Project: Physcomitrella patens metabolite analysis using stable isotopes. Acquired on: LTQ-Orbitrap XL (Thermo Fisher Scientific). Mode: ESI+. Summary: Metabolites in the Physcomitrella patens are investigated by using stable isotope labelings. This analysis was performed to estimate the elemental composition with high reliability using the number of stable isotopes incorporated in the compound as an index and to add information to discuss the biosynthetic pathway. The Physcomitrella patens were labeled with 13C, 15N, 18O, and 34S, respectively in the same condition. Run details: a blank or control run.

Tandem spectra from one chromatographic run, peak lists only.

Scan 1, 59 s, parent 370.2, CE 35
dominant [above 70% of base peak] at m/z 329.0.
major [30-70%] at m/z 311.3, 325.0.
minor [10-30%] at m/z 280.0, 306.9, 307.6, 324.1, 327.0, 328.0, 334.3, 346.9, 351.1, 351.8, 353.0, 354.9.
trace [below 10%] at m/z 224.1, 239.0, 240.3, 241.3, 290.0, 312.3, 325.8, 329.8, 335.0, 346.1, 355.6, 358.7, 361.0.

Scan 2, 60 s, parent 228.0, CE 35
dominant [above 70% of base peak] at m/z 186.9.

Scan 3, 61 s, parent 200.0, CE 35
dominant [above 70% of base peak] at m/z 159.0.
minor [10-30%] at m/z 158.1.
trace [below 10%] at m/z 160.0.

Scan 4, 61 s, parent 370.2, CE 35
dominant [above 70% of base peak] at m/z 329.0.
major [30-70%] at m/z 325.0, 351.8.
minor [10-30%] at m/z 307.4, 311.2, 323.8, 326.0, 328.1, 342.1, 354.9.
trace [below 10%] at m/z 176.2, 194.1, 202.4, 290.3, 297.8, 308.9, 310.3, 312.3, 327.0, 330.0, 334.9, 347.5, 348.4, 353.2, 355.9, 358.2, 361.3, 370.0.

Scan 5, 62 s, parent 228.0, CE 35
dominant [above 70% of base peak] at m/z 186.9.

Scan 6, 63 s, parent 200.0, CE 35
dominant [above 70% of base peak] at m/z 159.0.
minor [10-30%] at m/z 158.2.
trace [below 10%] at m/z 155.1, 160.1, 176.8.

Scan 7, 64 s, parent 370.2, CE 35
dominant [above 70% of base peak] at m/z 329.0.
major [30-70%] at m/z 311.2, 325.1, 352.0, 355.0.
minor [10-30%] at m/z 234.2, 307.1, 310.5, 312.1, 324.3, 325.9, 327.7, 349.3, 353.7.
trace [below 10%] at m/z 194.2, 238.2, 244.1, 279.2, 283.6, 298.0, 309.8, 334.2, 337.8, 340.0, 342.4, 347.0, 358.7, 369.9.

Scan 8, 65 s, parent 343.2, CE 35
dominant [above 70% of base peak] at m/z 301.9.
major [30-70%] at m/z 261.7, 297.1, 298.0, 324.8.
minor [10-30%] at m/z 281.7, 301.2, 302.8, 313.8, 319.9, 322.4, 325.7, 328.2, 334.7, 335.8.
trace [below 10%] at m/z 154.4, 195.4, 234.6, 248.6, 265.1, 272.5, 280.2, 283.0, 287.0, 305.2, 306.9, 323.5, 327.4.

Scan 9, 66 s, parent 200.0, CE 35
dominant [above 70% of base peak] at m/z 159.0.
minor [10-30%] at m/z 158.2.
trace [below 10%] at m/z 155.0, 160.0, 176.9.

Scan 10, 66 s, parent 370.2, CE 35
dominant [above 70% of base peak] at m/z 329.0.
minor [10-30%] at m/z 280.0, 311.2, 323.9, 325.1, 327.1, 346.3, 346.9, 351.9, 353.3, 354.9.
trace [below 10%] at m/z 176.1, 177.1, 223.2, 227.0, 234.1, 240.2, 245.0, 261.7, 270.2, 281.8, 285.1, 298.0, 307.2, 310.3, 334.8, 344.2, 348.2.

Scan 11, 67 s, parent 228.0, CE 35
dominant [above 70% of base peak] at m/z 187.0.

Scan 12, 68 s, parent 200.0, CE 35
dominant [above 70% of base peak] at m/z 159.0.
minor [10-30%] at m/z 158.0.
trace [below 10%] at m/z 155.1, 160.0, 176.9.

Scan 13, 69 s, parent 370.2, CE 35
dominant [above 70% of base peak] at m/z 329.0.
major [30-70%] at m/z 311.3, 324.2, 325.0, 351.9.
minor [10-30%] at m/z 351.0, 353.1, 354.6, 355.3, 358.4.
trace [below 10%] at m/z 195.2, 228.1, 241.0, 242.1, 269.1, 279.9, 281.6, 284.0, 294.8, 307.1, 313.2, 325.7, 330.0, 346.4, 347.3, 349.7, 361.5, 363.5.

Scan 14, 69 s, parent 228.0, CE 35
dominant [above 70% of base peak] at m/z 187.0.

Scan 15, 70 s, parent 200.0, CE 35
dominant [above 70% of base peak] at m/z 159.0.
minor [10-30%] at m/z 158.2.
trace [below 10%] at m/z 155.1, 160.0.

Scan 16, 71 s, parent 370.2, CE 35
dominant [above 70% of base peak] at m/z 329.0.
major [30-70%] at m/z 311.2, 325.0, 328.4, 355.1.
minor [10-30%] at m/z 307.0, 309.9, 324.3, 325.9, 327.1, 329.9, 346.7, 349.2, 351.2, 351.9, 353.0.
trace [below 10%] at m/z 194.2, 214.1, 227.2, 299.1, 312.2, 313.8, 315.2, 322.4, 323.5, 336.0, 337.5, 345.6.

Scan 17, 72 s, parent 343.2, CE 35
dominant [above 70% of base peak] at m/z 302.0.
major [30-70%] at m/z 325.0.
minor [10-30%] at m/z 298.0, 299.6, 319.9, 326.0, 342.8.
trace [below 10%] at m/z 223.3, 234.8, 237.1, 252.8, 261.4, 262.1, 263.1, 271.9, 280.2, 287.1, 296.7, 304.8, 307.0, 315.2, 318.5, 327.0, 328.0, 328.8, 331.7.

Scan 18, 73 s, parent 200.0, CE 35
dominant [above 70% of base peak] at m/z 159.1.
minor [10-30%] at m/z 158.1.
trace [below 10%] at m/z 155.0, 160.1.

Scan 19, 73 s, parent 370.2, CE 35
dominant [above 70% of base peak] at m/z 329.0.
major [30-70%] at m/z 311.2, 325.0, 352.0.
minor [10-30%] at m/z 244.2, 310.1, 324.0, 329.8, 342.1, 346.5, 353.0, 353.9, 355.0.
trace [below 10%] at m/z 194.0, 257.1, 262.1, 279.1, 279.9, 289.6, 298.0, 307.3, 308.0, 312.1, 320.0, 326.0, 328.2, 335.1, 345.5.

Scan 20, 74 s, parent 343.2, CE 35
dominant [above 70% of base peak] at m/z 301.8, 325.0.
major [30-70%] at m/z 297.0, 298.4.
minor [10-30%] at m/z 234.4, 235.0, 253.1, 262.1, 266.4, 271.0, 319.8, 329.0.
trace [below 10%] at m/z 145.1, 153.9, 193.5, 194.1, 210.0, 241.3, 261.3, 279.1, 281.2, 285.4, 286.4, 303.1, 309.4, 313.8, 325.6, 343.2.

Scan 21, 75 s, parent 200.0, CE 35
dominant [above 70% of base peak] at m/z 159.0.
minor [10-30%] at m/z 158.2.
trace [below 10%] at m/z 155.1, 159.9, 176.8.

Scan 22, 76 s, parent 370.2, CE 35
dominant [above 70% of base peak] at m/z 328.9.
major [30-70%] at m/z 323.8.
minor [10-30%] at m/z 311.3, 312.2, 325.0, 346.6, 351.9, 355.0, 358.0.
trace [below 10%] at m/z 132.2, 153.9, 176.2, 194.3, 254.3, 276.1, 280.0, 283.3, 298.0, 303.8, 307.0, 310.4, 325.9, 327.2, 330.0, 343.0, 353.1, 356.2, 358.7.

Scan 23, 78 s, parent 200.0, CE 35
dominant [above 70% of base peak] at m/z 159.0.
minor [10-30%] at m/z 158.0.
trace [below 10%] at m/z 155.0, 160.0, 176.9.

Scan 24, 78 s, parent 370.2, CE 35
dominant [above 70% of base peak] at m/z 329.2.
major [30-70%] at m/z 325.0, 328.5, 346.9, 351.9.
minor [10-30%] at m/z 311.2, 324.0, 327.3, 329.8, 346.0, 352.6, 353.8, 354.8, 355.9.
trace [below 10%] at m/z 151.3, 188.0, 194.2, 215.0, 239.3, 254.3, 279.8, 283.2, 296.8, 298.1, 309.2, 312.9, 334.9, 342.8.

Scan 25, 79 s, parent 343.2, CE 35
dominant [above 70% of base peak] at m/z 302.0.
major [30-70%] at m/z 298.0, 324.9.
minor [10-30%] at m/z 261.5, 279.9, 297.1, 299.0, 303.0, 319.8, 326.0, 343.1.
trace [below 10%] at m/z 118.9, 180.1, 193.9, 205.0, 227.0, 234.4, 235.1, 262.1, 269.1, 271.7, 283.1, 285.0, 307.8, 316.1, 326.8, 329.7, 334.1.

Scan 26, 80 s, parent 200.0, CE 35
dominant [above 70% of base peak] at m/z 159.0.
minor [10-30%] at m/z 158.2.
trace [below 10%] at m/z 155.0, 160.0, 177.0.

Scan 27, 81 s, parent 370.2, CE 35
dominant [above 70% of base peak] at m/z 328.9.
major [30-70%] at m/z 324.0, 351.9.
minor [10-30%] at m/z 311.3, 324.9, 327.1, 345.6, 353.0, 355.1.
trace [below 10%] at m/z 227.1, 261.4, 279.8, 282.6, 285.2, 289.9, 296.2, 297.5, 298.2, 307.2, 310.2, 315.8, 344.0, 347.8, 354.4, 356.0, 360.3, 362.2, 370.5.

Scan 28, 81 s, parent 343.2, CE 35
dominant [above 70% of base peak] at m/z 302.0, 325.0.
minor [10-30%] at m/z 235.1, 261.7, 283.1, 297.0, 297.7, 298.7, 301.4, 320.2, 322.7, 325.9, 328.0, 334.3, 340.2.
trace [below 10%] at m/z 128.9, 187.3, 226.4, 255.0, 269.2, 271.0, 279.7, 285.0, 287.1, 303.1, 307.0, 327.3, 329.0.

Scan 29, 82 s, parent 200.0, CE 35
dominant [above 70% of base peak] at m/z 159.0.
minor [10-30%] at m/z 158.2.
trace [below 10%] at m/z 155.0, 160.0, 176.9.

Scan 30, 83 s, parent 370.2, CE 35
dominant [above 70% of base peak] at m/z 329.1.
major [30-70%] at m/z 311.1, 325.1, 346.7.
minor [10-30%] at m/z 262.1, 280.0, 307.3, 312.1, 324.1, 342.9, 352.0, 352.9, 354.9, 356.1.
trace [below 10%] at m/z 256.8, 283.0, 288.6, 289.5, 298.0, 308.3, 326.0, 327.2, 328.2, 329.9, 334.8, 350.6, 353.9, 364.0.

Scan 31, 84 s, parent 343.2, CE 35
dominant [above 70% of base peak] at m/z 301.9, 325.0.
minor [10-30%] at m/z 234.4, 280.3, 297.3, 298.1, 300.0, 301.1, 319.6, 327.2, 328.1, 328.9, 343.0.
trace [below 10%] at m/z 174.8, 195.0, 237.0, 254.3, 255.3, 256.8, 261.9, 262.8, 277.0, 281.9, 284.3, 285.1, 322.5, 326.1, 332.5.

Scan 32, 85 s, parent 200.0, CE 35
dominant [above 70% of base peak] at m/z 159.0.
minor [10-30%] at m/z 158.2.
trace [below 10%] at m/z 155.1, 160.0, 176.9.

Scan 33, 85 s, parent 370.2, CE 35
dominant [above 70% of base peak] at m/z 328.9.
major [30-70%] at m/z 311.3, 325.1, 354.8.
minor [10-30%] at m/z 280.1, 298.0, 323.9, 327.0, 351.5, 352.2, 355.8, 361.4.
trace [below 10%] at m/z 261.4, 283.9, 288.6, 290.0, 310.4, 322.4, 325.9, 334.6, 339.3, 340.2, 346.4, 347.0, 349.4, 353.0, 359.3, 367.4.

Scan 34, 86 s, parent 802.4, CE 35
dominant [above 70% of base peak] at m/z 740.4.
major [30-70%] at m/z 766.3.
minor [10-30%] at m/z 787.7.

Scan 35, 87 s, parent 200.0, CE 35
dominant [above 70% of base peak] at m/z 159.0.
minor [10-30%] at m/z 158.2.
trace [below 10%] at m/z 74.1, 155.1, 159.9, 177.0.

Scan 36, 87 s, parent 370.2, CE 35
dominant [above 70% of base peak] at m/z 329.1, 351.9.
major [30-70%] at m/z 311.3, 325.1.
minor [10-30%] at m/z 269.2, 298.0, 308.8, 312.1, 323.9, 327.2, 328.5, 341.8, 346.4, 347.1, 354.8, 355.8, 361.1.
trace [below 10%] at m/z 176.3, 194.2, 255.2, 277.9, 283.1, 305.6, 306.4, 307.2, 310.0, 352.8, 353.7.

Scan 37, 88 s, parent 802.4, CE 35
dominant [above 70% of base peak] at m/z 784.6.
major [30-70%] at m/z 739.4, 756.5, 783.8.
minor [10-30%] at m/z 460.4, 757.6.

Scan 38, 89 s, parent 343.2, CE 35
dominant [above 70% of base peak] at m/z 301.9.
major [30-70%] at m/z 325.0.
minor [10-30%] at m/z 280.2, 296.8, 299.3, 303.0, 319.8, 326.4, 327.3.
trace [below 10%] at m/z 225.1, 235.8, 243.4, 253.0, 259.2, 261.8, 270.4, 271.1, 281.6, 283.5, 298.5, 308.1, 311.1, 315.5, 322.6, 328.1, 329.1, 330.0, 333.8.

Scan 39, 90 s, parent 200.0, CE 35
dominant [above 70% of base peak] at m/z 159.0.
minor [10-30%] at m/z 158.1.
trace [below 10%] at m/z 155.0, 160.0, 176.9.

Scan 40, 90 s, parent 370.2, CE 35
dominant [above 70% of base peak] at m/z 328.9.
major [30-70%] at m/z 311.3, 325.0.
minor [10-30%] at m/z 297.8, 307.9, 310.4, 324.1, 327.1, 328.2, 334.9, 346.1, 347.0, 351.7, 352.9, 354.2, 355.0, 355.9.
trace [below 10%] at m/z 194.3, 269.3, 280.0, 281.8, 283.6, 306.7, 325.9, 330.0, 332.6, 340.3, 343.0.

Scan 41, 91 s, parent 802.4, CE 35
dominant [above 70% of base peak] at m/z 793.8.
major [30-70%] at m/z 461.3, 755.7.

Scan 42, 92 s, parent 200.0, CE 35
dominant [above 70% of base peak] at m/z 159.0.
minor [10-30%] at m/z 158.1.
trace [below 10%] at m/z 155.0, 160.0.

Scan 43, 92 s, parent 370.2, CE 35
dominant [above 70% of base peak] at m/z 329.1.
major [30-70%] at m/z 311.4, 324.8.
minor [10-30%] at m/z 328.2, 330.0, 334.9, 346.8, 352.0, 353.0.
trace [below 10%] at m/z 168.0, 177.1, 207.0, 208.0, 229.1, 261.8, 268.3, 279.9, 291.7, 298.0, 307.4, 312.7, 326.4, 327.3, 333.4, 342.0, 347.7, 355.0, 360.8.

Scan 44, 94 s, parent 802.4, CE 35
dominant [above 70% of base peak] at m/z 666.3.
major [30-70%] at m/z 531.4, 757.4.

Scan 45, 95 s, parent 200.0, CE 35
dominant [above 70% of base peak] at m/z 159.0.
minor [10-30%] at m/z 158.2.
trace [below 10%] at m/z 155.0, 160.0, 176.8.

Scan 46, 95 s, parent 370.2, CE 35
dominant [above 70% of base peak] at m/z 329.1.
major [30-70%] at m/z 324.9, 346.9, 352.0.
minor [10-30%] at m/z 311.3, 323.8, 325.8, 327.4, 328.4, 330.0, 353.1, 354.6, 355.3, 356.1.
trace [below 10%] at m/z 130.9, 187.1, 261.4, 282.1, 283.4, 289.9, 309.2, 312.1, 334.4, 340.2, 342.9, 349.5, 364.2, 365.9.

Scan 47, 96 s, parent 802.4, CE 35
dominant [above 70% of base peak] at m/z 666.7.
major [30-70%] at m/z 787.0.

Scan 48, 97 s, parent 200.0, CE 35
dominant [above 70% of base peak] at m/z 159.0.
minor [10-30%] at m/z 158.2.
trace [below 10%] at m/z 155.1, 160.0, 176.9.

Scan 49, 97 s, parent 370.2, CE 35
dominant [above 70% of base peak] at m/z 328.8.
major [30-70%] at m/z 325.1, 351.9.
minor [10-30%] at m/z 311.2, 324.0, 329.8, 335.0, 347.1.
trace [below 10%] at m/z 142.0, 190.2, 203.8, 234.4, 253.0, 261.8, 264.8, 307.2, 309.2, 310.2, 312.2, 314.9, 325.8, 327.1, 341.8, 349.5, 353.7, 355.0, 360.9, 361.5.

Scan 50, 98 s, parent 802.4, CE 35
dominant [above 70% of base peak] at m/z 511.3, 756.0.
major [30-70%] at m/z 611.9, 783.9, 787.7.
minor [10-30%] at m/z 712.7, 782.8.

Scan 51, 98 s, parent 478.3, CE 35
dominant [above 70% of base peak] at m/z 431.9, 436.8.
major [30-70%] at m/z 389.9, 437.8, 449.2, 450.0, 459.8, 460.7.
minor [10-30%] at m/z 317.1, 318.7, 348.2, 363.8, 374.0, 388.6, 414.8, 421.0, 432.9, 439.8, 442.0.
trace [below 10%] at m/z 244.9, 315.9, 331.5, 386.9, 391.0, 410.5, 418.8, 454.6, 476.7.
